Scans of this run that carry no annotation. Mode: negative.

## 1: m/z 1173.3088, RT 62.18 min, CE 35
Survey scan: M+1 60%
391.0517   88, 469.4117   94, 745.6187   58, 783.5504   86, 949.9071   79, 1042.9758   58, 1077.2325   112, 1087.2227   78, 1128.9502   999

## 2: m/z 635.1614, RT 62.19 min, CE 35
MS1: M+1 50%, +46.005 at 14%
284.1519   266, 299.1752   999, 477.2523   42, 503.1655   91, 575.1465   297, 591.3226   96, 593.1452   290, 612.7133   209, 617.1857   272

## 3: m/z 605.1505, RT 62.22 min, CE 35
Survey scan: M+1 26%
269.0517   903, 270.1216   835, 311.1300   59, 444.1084   49, 473.2874   156, 474.2664   376, 545.3633   121, 546.1979   451, 563.1749   123, 564.2331   999, 569.4816   46, 570.3814   48, 588.2490   72

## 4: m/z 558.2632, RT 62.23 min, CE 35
497.0952   58, 514.1431   999, 539.2114   53

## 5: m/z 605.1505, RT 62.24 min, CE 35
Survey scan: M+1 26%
269.0745   685, 270.0942   704, 271.0331   547, 445.2273   145, 473.1642   66, 474.1115   76, 475.2762   416, 543.1616   52, 545.5543   51, 547.1357   512, 563.2160   80, 564.4899   190, 565.2863   999, 570.3819   56, 571.3859   77, 587.4793   97, 588.5394   121, 589.1832   184

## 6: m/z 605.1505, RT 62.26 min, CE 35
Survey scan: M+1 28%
269.0642   753, 270.0835   730, 311.1658   49, 444.2069   52, 473.2481   157, 474.2631   364, 545.4642   94, 546.2451   363, 563.0496   132, 564.2603   999, 588.1942   54

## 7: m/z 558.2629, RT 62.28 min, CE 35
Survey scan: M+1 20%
175.0484   42, 497.2338   150, 514.1124   999, 535.6832   47, 539.2590   114, 540.2542   57

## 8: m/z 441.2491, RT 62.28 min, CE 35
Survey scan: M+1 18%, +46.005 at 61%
158.9314   81, 160.1589   62, 253.1732   229, 277.2781   129, 293.1748   136, 300.9474   66, 337.3923   69, 339.4106   243, 342.3565   81, 344.7959   96, 355.1702   152, 381.1982   443, 384.0760   78, 395.1474   999, 397.2918   370, 402.1780   65, 419.7448   101, 423.2277   668

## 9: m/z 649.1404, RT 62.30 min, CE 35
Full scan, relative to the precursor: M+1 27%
559.8586   45, 606.1261   999, 631.2719   43, 632.2923   80

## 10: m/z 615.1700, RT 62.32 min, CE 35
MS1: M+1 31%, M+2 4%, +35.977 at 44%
235.2256   75, 307.0290   229, 325.3472   107, 349.2531   114, 407.1556   53, 409.1853   57, 425.1712   117, 427.2343   392, 451.2689   156, 469.1469   958, 471.2087   999, 509.2294   255, 513.2121   239, 529.3295   82, 543.3356   58, 553.0851   193, 571.1912   686, 597.2540   174

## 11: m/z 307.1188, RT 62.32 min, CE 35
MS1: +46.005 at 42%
96.9330   41, 145.0017   218, 163.0367   390, 187.0464   46, 189.1326   222, 191.1724   423, 201.2031   145, 215.0258   41, 217.1784   999, 233.1016   410, 245.1063   454, 247.2537   82, 255.1407   47, 263.2771   242, 277.0768   224, 279.1171   93, 289.1870   893

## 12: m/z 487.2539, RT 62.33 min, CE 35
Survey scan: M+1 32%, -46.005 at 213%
156.8772   122, 171.1209   116, 186.9895   240, 194.2230   92, 207.0600   226, 307.3247   136, 308.0445   96, 317.1631   298, 389.2086   150, 399.4100   178, 403.1606   184, 407.5026   176, 427.2118   231, 443.2530   433, 449.0932   218, 451.3566   291, 469.1892   999, 478.1274   127

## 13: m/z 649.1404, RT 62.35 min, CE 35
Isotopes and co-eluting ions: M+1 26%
588.3796   45, 606.0377   999

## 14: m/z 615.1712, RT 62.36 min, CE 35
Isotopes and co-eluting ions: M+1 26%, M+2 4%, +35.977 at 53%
307.1000   159, 349.1111   64, 389.1779   98, 409.2944   60, 425.2475   66, 427.2497   381, 451.1475   280, 453.2408   69, 469.2321   999, 471.1830   704, 509.2817   228, 513.1705   214, 541.3934   90, 542.9963   66, 553.0605   273, 568.8574   75, 571.2438   549, 597.4280   111

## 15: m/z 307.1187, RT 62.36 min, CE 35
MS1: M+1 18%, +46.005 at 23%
99.0380   93, 145.0054   119, 163.0844   140, 189.1042   94, 191.1866   272, 200.9155   48, 207.0764   97, 215.2054   72, 217.1942   999, 233.0636   415, 234.9586   57, 245.1362   398, 247.1559   68, 261.0899   64, 263.1297   134, 277.0699   177, 289.1410   634

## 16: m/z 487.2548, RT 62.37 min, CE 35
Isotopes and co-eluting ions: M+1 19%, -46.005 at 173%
269.8924   184, 309.2364   256, 383.2583   269, 387.4754   231, 399.1343   464, 408.9308   245, 413.3345   292, 426.7630   210, 427.4200   307, 428.9644   201, 441.2084   999, 443.2040   793, 446.5024   207, 449.3840   327, 450.8763   372, 469.1142   879, 469.7911   211, 470.9218   166

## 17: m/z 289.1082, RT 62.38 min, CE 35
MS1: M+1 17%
192.0316   129, 205.0192   96, 217.2738   53, 243.1735   46, 245.0659   68, 261.1011   496, 271.2415   999

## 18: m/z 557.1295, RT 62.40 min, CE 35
513.1071   999, 539.2179   51

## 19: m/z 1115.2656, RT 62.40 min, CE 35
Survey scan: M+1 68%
619.0813   48, 839.2174   999, 984.9425   246, 985.6836   274, 1027.1062   429, 1053.1321   81, 1070.9872   325, 1079.4576   42, 1096.3607   134, 1097.2389   930

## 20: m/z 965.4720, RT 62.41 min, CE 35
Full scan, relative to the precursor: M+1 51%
319.1581   78, 337.1968   291, 555.3848   129, 573.2021   96, 599.1822   52, 705.1119   49, 803.5677   40, 845.3311   48, 859.3854   147, 877.3860   999, 878.1882   56, 903.5386   95, 921.4536   304, 947.3513   175

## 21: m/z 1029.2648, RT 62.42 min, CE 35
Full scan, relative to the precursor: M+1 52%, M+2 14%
691.3914   55, 862.1959   47, 899.1499   92, 927.1910   62, 941.4423   57, 984.3850   175, 985.1514   999

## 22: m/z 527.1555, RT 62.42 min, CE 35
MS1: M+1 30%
163.0541   113, 177.0799   129, 187.2063   50, 196.9382   116, 269.2141   81, 349.0994   999, 427.8248   90, 441.4344   71, 454.9994   67, 461.4890   48, 482.9735   121, 485.2809   61, 495.1519   920, 499.5394   45, 509.1547   286

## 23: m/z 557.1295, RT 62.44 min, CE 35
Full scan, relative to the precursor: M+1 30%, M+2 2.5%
513.1794   999

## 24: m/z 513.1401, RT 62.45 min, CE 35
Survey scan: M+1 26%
162.9807   537, 325.0714   45, 349.1178   999, 367.2015   83, 469.2239   367

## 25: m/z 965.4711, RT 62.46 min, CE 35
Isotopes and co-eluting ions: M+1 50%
319.1808   96, 337.2707   258, 555.3189   67, 573.3259   142, 687.5465   45, 705.3675   44, 859.3448   90, 877.4158   999, 903.3005   66, 921.4012   300, 947.4471   120

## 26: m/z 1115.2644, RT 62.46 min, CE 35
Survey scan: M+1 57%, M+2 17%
821.2399   42, 839.3110   999, 840.4344   63, 984.5679   61, 985.3835   404, 1021.3684   42, 1027.0765   100, 1070.9167   55, 1079.2300   58, 1096.4310   244, 1097.3818   791

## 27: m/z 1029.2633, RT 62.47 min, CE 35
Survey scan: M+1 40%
617.3153   49, 659.1796   59, 820.9617   65, 943.4468   52, 985.2540   999, 995.4514   48, 1011.2690   64

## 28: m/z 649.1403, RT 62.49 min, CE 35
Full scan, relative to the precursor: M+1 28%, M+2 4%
605.2051   999

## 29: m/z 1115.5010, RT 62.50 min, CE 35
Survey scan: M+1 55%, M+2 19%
821.3796   74, 838.7380   62, 839.3800   999, 840.3660   49, 984.6887   70, 985.4351   359, 1021.1720   67, 1027.0685   120, 1053.3058   45, 1070.8352   81, 1071.5538   44, 1096.6638   122, 1097.3508   834

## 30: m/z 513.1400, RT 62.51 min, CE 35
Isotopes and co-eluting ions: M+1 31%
163.0426   470, 349.1265   999, 367.2354   85, 453.1995   49, 467.1553   60, 469.3110   611, 495.2451   66

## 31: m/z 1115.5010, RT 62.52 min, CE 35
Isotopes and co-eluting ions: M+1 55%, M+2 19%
839.4806   673, 840.3806   994, 985.4449   224, 986.3741   501, 1022.4919   56, 1028.3276   63, 1071.6281   75, 1072.3981   81, 1080.4293   70, 1097.4451   320, 1098.3306   999

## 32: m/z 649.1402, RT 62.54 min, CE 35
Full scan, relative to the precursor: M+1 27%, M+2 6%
605.2122   999, 631.1624   41

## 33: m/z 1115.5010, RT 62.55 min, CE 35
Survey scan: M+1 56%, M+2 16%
821.3765   75, 839.3129   999, 840.4608   64, 985.4188   420, 1021.3497   54, 1027.0186   55, 1070.9114   85, 1079.3257   67, 1096.5146   191, 1097.4143   682

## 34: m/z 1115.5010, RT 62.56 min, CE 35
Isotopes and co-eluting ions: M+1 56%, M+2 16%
822.3676   54, 839.3672   656, 840.3844   999, 928.3933   54, 985.4907   205, 986.4375   462, 1021.3992   50, 1022.5171   83, 1028.1907   97, 1054.3513   66, 1071.3590   41, 1072.2793   114, 1080.5771   64, 1097.5165   594, 1098.3578   829

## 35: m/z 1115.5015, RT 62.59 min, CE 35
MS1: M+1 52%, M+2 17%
839.3932   138, 840.4264   375, 841.4120   963, 969.4877   57, 985.7861   49, 986.6715   110, 987.4290   384, 1023.3853   121, 1073.2979   99, 1081.4445   51, 1098.6753   78, 1099.3687   999

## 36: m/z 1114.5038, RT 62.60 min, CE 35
838.4973   571, 839.3657   946, 984.4202   354, 985.4358   141, 1020.6534   49, 1070.4430   94, 1078.4727   43, 1096.3898   999

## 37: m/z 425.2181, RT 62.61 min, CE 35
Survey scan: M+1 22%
206.0146   373, 220.2020   241, 221.1453   999, 263.2570   61, 363.3560   46, 365.1932   99, 368.1944   405, 383.2566   142, 407.3504   95

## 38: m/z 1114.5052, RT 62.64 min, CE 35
838.3489   481, 839.4363   999, 908.0873   45, 940.5546   63, 952.4918   75, 984.3160   514, 985.4285   133, 1020.3427   59, 1070.5310   67, 1078.4314   145, 1095.7737   147, 1096.4274   810

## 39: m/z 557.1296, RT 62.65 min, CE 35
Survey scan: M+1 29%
257.1602   41, 472.1962   70, 513.3211   594, 514.2188   999, 535.3790   71

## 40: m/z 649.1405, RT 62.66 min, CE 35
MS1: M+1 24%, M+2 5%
379.3102   73, 475.4344   70, 480.2998   72, 489.8520   89, 521.5135   81, 578.1683   73, 579.1795   60, 589.1610   65, 591.3740   67, 605.2541   76, 606.4359   293, 607.1573   999, 609.2972   120, 619.2208   171, 631.0236   124, 633.3323   422, 635.9512   65, 641.9024   92

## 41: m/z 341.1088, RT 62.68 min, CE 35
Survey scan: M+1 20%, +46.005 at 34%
112.9682   140, 131.0043   66, 143.0769   125, 160.9545   204, 174.9897   234, 179.0025   999, 281.2261   97, 283.1998   50, 284.0010   68, 294.9990   41, 296.2772   47, 297.3179   274, 313.1390   345, 322.1537   112, 323.2174   303, 325.2881   113

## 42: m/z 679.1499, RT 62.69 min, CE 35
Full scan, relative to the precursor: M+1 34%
554.4457   113, 635.2050   999, 642.9982   40, 647.2806   164, 661.3831   95

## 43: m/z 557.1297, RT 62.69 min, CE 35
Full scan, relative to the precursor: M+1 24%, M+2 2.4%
470.4368   51, 512.6254   52, 513.4697   599, 514.2845   999, 535.4324   62, 539.2432   49

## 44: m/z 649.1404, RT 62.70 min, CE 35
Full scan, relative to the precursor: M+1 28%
315.2059   147, 471.5760   85, 531.0146   89, 557.7287   108, 562.2437   86, 565.9333   103, 571.3424   167, 575.3501   73, 588.4634   78, 605.2108   343, 606.5941   755, 607.2939   999, 608.2184   134, 615.1982   262, 619.2988   185, 621.4702   83, 633.1778   320, 636.4636   155

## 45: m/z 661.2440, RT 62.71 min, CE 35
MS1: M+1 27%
537.1357   53, 557.2603   61, 563.4260   56, 585.2347   414, 611.2831   87, 617.2877   68, 629.2299   999, 643.0154   69

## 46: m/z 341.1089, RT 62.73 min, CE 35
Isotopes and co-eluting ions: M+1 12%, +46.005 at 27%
112.8944   126, 119.0142   105, 143.1000   110, 149.0096   50, 161.0752   182, 164.0479   46, 175.0356   136, 179.0154   999, 281.2543   61, 297.1821   157, 313.2141   311, 323.3885   163, 325.3369   42

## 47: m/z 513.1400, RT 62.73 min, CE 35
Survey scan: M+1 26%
162.9826   611, 164.1470   320, 268.0559   102, 269.1422   70, 291.1342   54, 292.1617   73, 325.2916   62, 349.1498   797, 350.1909   999, 367.2987   156, 375.6708   73, 381.0433   73, 444.9302   81, 467.9938   119, 470.2298   819, 491.9382   140, 495.2683   159, 496.1944   298

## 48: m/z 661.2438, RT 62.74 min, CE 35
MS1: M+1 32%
537.2672   46, 541.4194   81, 557.4363   91, 563.0999   87, 585.2713   376, 610.9974   87, 617.2216   68, 629.2396   999, 633.3128   43, 643.2459   56

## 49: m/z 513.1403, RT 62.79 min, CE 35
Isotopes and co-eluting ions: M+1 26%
162.9510   432, 164.0725   184, 187.0597   61, 268.1443   78, 291.1185   99, 321.0893   45, 349.1188   544, 350.2435   999, 371.1785   57, 410.1277   64, 454.6697   74, 468.0051   52, 470.0704   340, 492.2125   103, 496.0222   53

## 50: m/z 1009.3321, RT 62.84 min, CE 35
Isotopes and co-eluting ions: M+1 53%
431.3362   259, 545.2635   440, 547.2255   259, 710.3630   301, 750.3300   447, 765.6899   542, 845.5715   980, 932.7986   172, 935.2529   306, 944.6881   798, 949.4091   633, 965.3889   830, 978.4116   999

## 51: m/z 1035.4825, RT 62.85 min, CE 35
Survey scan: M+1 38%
377.2388   94, 473.1685   138, 683.1239   46, 697.1973   100, 704.0381   41, 723.2351   47, 759.1238   85, 887.3892   90, 893.1993   43, 905.3600   44, 955.3560   234, 973.3823   999, 981.2368   114, 999.3794   388, 1005.7317   51, 1017.4364   519

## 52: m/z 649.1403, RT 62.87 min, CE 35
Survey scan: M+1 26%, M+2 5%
492.1636   42, 545.3290   42, 606.1002   999, 617.2513   107, 618.1520   102, 631.6626   193, 632.3785   224

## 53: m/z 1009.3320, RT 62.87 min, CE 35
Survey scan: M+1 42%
545.1041   286, 572.5450   117, 595.5605   194, 701.2125   98, 775.1074   145, 801.0284   378, 807.5229   284, 821.7118   172, 835.3861   173, 903.7314   239, 905.2915   116, 909.5636   472, 947.9136   178, 949.1479   695, 972.5845   155, 989.0389   107, 991.4805   999

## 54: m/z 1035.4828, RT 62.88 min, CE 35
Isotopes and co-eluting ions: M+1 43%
309.2182   51, 351.2097   43, 472.9898   97, 587.3368   41, 697.0858   47, 715.2531   41, 905.1936   66, 925.9382   61, 941.4067   44, 955.4391   177, 973.4343   735, 991.3904   71, 999.2318   334, 1017.3784   999

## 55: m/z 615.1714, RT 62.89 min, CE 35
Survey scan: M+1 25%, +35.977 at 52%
235.2147   145, 247.1747   42, 307.0840   189, 424.9817   162, 427.2535   677, 451.2274   240, 469.1640   889, 471.1322   999, 509.1393   66, 513.1679   174, 553.1037   428, 555.1448   42, 568.3764   45, 571.2585   337, 583.0258   42, 597.3318   55

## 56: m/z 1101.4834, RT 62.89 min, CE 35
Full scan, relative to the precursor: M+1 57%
806.9468   47, 825.4126   775, 855.5747   73, 967.3468   185, 971.2498   529, 971.9014   53, 985.4524   981, 1007.0774   44, 1057.3081   174, 1065.4048   54, 1083.3568   999

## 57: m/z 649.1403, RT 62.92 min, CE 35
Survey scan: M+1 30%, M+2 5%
587.5757   41, 605.5687   349, 606.2309   999, 617.2497   80, 618.3207   115, 628.2559   112, 631.2559   59, 632.0754   257

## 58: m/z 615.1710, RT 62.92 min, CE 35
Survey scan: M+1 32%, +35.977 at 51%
235.2020   132, 307.1185   145, 325.3225   198, 389.2413   86, 409.2523   77, 425.1101   150, 427.2501   396, 450.9955   429, 469.1220   901, 471.1960   999, 491.2668   64, 509.3408   245, 513.2660   270, 552.5417   92, 553.2838   290, 555.5884   100, 571.2835   374, 597.0779   200

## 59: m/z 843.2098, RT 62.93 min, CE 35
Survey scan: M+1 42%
783.1538   999

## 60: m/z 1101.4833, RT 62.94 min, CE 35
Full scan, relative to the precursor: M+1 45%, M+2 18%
708.9877   48, 825.3921   561, 854.8385   95, 855.5380   126, 923.2506   81, 939.5491   43, 967.3094   94, 971.3970   559, 985.3904   999, 1007.4668   73, 1039.5371   64, 1057.3218   152, 1082.9783   807, 1083.6001   702

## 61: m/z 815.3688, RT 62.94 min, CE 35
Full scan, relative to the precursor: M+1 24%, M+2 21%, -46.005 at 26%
623.2593   74, 637.3641   102, 639.6049   72, 641.0265   206, 653.0987   90, 679.1678   79, 681.3265   71, 693.2729   45, 697.2734   79, 718.4351   101, 725.3322   79, 737.2609   56, 739.3802   51, 753.3777   66, 755.2869   82, 769.8239   79, 771.4133   999, 797.3965   538

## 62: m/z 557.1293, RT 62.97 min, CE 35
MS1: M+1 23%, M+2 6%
513.1352   999

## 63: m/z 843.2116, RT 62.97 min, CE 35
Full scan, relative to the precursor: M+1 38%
783.2221   999, 811.2197   61

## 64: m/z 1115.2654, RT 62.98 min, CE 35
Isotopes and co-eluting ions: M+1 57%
563.2631   46, 821.3329   95, 822.0974   60, 839.3149   956, 840.4490   45, 985.3530   496, 1021.5786   69, 1027.1959   426, 1071.0151   252, 1071.6934   43, 1079.4688   90, 1096.1919   84, 1097.2395   999

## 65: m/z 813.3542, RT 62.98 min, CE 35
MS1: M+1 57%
769.4651   999

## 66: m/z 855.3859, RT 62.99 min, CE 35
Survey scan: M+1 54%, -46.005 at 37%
511.5125   183, 517.0295   164, 545.4061   333, 551.6743   276, 619.5831   248, 693.1568   255, 758.9624   195, 792.6891   275, 798.8437   259, 809.8082   228, 811.3824   720, 813.4073   999, 819.4332   391, 823.4327   350, 833.3561   201, 835.4880   180, 837.4551   293, 838.7634   523

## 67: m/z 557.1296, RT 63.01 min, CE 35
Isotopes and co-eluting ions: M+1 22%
513.1447   999

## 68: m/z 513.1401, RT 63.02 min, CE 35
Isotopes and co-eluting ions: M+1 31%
163.0579   599, 349.1619   999, 367.1844   51, 409.1010   49, 445.2700   45, 469.1758   432, 495.4376   63

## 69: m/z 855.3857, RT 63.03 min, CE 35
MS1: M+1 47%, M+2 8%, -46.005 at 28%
435.4794   178, 489.3527   519, 573.3614   256, 587.2390   188, 604.9454   539, 630.9603   155, 651.5380   256, 679.5983   142, 715.3401   141, 727.0868   112, 793.0645   580, 795.5319   134, 811.2600   887, 813.5186   883, 821.5688   455, 833.1675   999, 837.1318   369, 837.8079   267

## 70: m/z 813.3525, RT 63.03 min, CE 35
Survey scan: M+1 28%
769.4194   999

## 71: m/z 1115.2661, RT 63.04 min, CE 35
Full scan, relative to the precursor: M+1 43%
371.1742   43, 545.2899   65, 562.6558   44, 659.2355   240, 821.5300   225, 838.8665   118, 839.4785   999, 984.7771   143, 985.4512   662, 1027.2190   922, 1029.0283   137, 1053.6271   93, 1070.9111   310, 1079.3401   70, 1096.6350   134, 1097.4703   839

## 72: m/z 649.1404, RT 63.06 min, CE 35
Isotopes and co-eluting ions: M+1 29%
605.2332   999, 631.2086   58

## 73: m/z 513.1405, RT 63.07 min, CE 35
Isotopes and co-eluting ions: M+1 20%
145.0064   43, 163.0026   381, 291.0226   49, 349.1763   999, 367.2663   95, 467.3106   46, 469.1946   327, 495.3533   68

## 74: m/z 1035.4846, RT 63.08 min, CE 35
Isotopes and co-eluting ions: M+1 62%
309.0824   51, 473.6502   110, 681.0005   75, 698.4382   81, 724.4550   90, 760.1723   110, 844.0918   74, 904.8546   112, 906.3655   254, 955.0951   50, 956.5693   160, 973.8804   95, 974.4865   926, 982.5343   72, 989.9606   95, 1000.3459   333, 1018.3160   999

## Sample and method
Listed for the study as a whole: Petroselinum crispum, blank sample
Instrument: LTQ-FT (Thermo Fisher Scientific)
Run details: cultivar: Paramount; organism: Petroselinum crispum; treatment: greenhouse grown, 15N labeled; tissue: shoot
Study: LC-MS analysis of parsley
Accession: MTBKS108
